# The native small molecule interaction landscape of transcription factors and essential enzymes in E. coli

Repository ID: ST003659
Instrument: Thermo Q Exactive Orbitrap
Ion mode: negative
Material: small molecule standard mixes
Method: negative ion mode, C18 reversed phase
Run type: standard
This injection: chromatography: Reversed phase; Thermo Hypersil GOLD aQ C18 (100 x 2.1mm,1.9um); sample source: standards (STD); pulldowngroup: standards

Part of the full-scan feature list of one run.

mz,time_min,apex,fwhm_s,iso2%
224.938,2.70,3.9e5,155,-
276.919,2.72,1.5e6,91,-
406.877,2.72,3.3e5,79,-
458.011,2.79,1.4e5,5,-
285.088,2.85,2.5e5,7,-
299.096,2.85,1.6e5,67,-
438.135,2.87,3.0e5,12,6
160.076,2.94,7.5e5,5,-
303.087,2.94,2.7e5,9,-
250.919,2.94,1.9e5,92,-
255.066,2.94,1.7e5,5,-
165.985,2.94,1.6e5,17,-
257.082,2.96,1.2e6,4,-
239.071,2.96,8.2e5,4,-
317.103,2.96,2.7e5,5,-
320.114,2.97,1.9e5,5,-
326.901,2.97,1.7e5,67,-
380.878,2.97,1.5e5,41,-
278.914,2.99,4.7e5,66,-
296.951,2.99,3.4e5,28,-
439.082,3.01,3.0e5,10,-
259.083,3.01,2.1e5,4,-
283.097,3.01,1.6e5,4,-
271.098,3.05,1.9e5,7,-
213.055,3.05,1.8e5,9,-
301.072,3.05,1.4e5,14,-
379.082,3.08,2.3e5,12,-
347.161,3.08,2.0e5,7,-
166.993,3.10,8.3e6,30,-
334.995,3.10,4.0e6,22,-
259.061,3.10,2.3e5,10,-
229.050,3.10,1.4e5,10,-
212.999,3.12,1.1e6,32,-
280.974,3.12,1.4e5,29,-
255.066,3.17,1.6e5,5,-
294.077,3.21,1.0e6,5,-
171.102,3.21,3.9e5,8,-
483.177,3.21,3.4e5,7,-
344.104,3.21,1.4e5,5,-
345.088,3.22,1.5e6,5,101
263.129,3.24,7.8e6,5,1
219.138,3.24,2.6e6,5,-
393.087,3.24,9.7e5,5,-
187.097,3.24,6.9e5,48,-
477.039,3.24,5.9e5,5,-
151.075,3.24,4.1e5,5,-
204.115,3.24,2.2e5,5,-
372.822,3.24,1.9e5,10,-
152.083,3.24,1.5e5,5,-
158.060,3.26,7.1e5,5,-
327.163,3.26,3.5e5,11,-
201.128,3.26,3.1e5,5,-
495.133,3.26,2.3e5,5,-
384.124,3.26,1.9e5,11,-
352.119,3.26,1.8e5,4,-
153.091,3.26,1.6e5,5,-
185.117,3.26,1.4e5,15,-
329.103,3.28,1.6e6,4,13
394.129,3.28,9.8e5,7,4
467.182,3.29,9.8e5,5,4
331.118,3.29,3.1e5,7,-
277.003,3.31,4.6e6,11,1
406.961,3.31,1.3e6,12,2
379.050,3.31,5.9e5,6,-
378.966,3.31,4.6e5,13,33
261.025,3.31,3.1e5,9,99
509.007,3.31,2.6e5,7,-
536.918,3.31,1.8e5,12,-
315.046,3.31,1.6e5,12,18
317.103,3.33,5.8e5,5,-
253.050,3.33,5.4e5,4,-
249.008,3.33,4.1e5,11,8
266.974,3.33,2.2e5,9,29
390.983,3.33,1.9e5,12,28
215.032,3.33,1.4e5,9,-
380.114,3.38,1.6e7,5,3
510.071,3.38,8.7e5,5,-
271.061,3.38,7.0e5,5,-
450.050,3.38,2.3e5,5,-
640.029,3.38,1.7e5,5,-
408.145,3.40,1.5e6,5,4
347.113,3.40,3.8e5,5,-
492.097,3.40,1.4e5,6,57
324.124,3.42,1.4e5,5,-
287.092,3.43,1.4e5,8,-
241.086,3.45,1.4e7,5,1
221.081,3.45,3.1e5,10,-
229.050,3.45,1.8e5,8,-
341.012,3.45,1.5e5,5,-
564.829,3.45,1.4e5,18,-
313.111,3.47,1.7e5,59,-
422.871,3.47,1.4e5,66,-
438.849,3.48,5.6e5,64,-
341.179,3.48,3.8e5,9,-
294.885,3.48,2.0e5,61,-
568.806,3.48,1.9e5,18,-
226.087,3.48,1.6e5,6,-
452.864,3.48,1.4e5,19,-
273.076,3.50,1.5e8,5,2
167.034,3.50,3.1e6,5,-
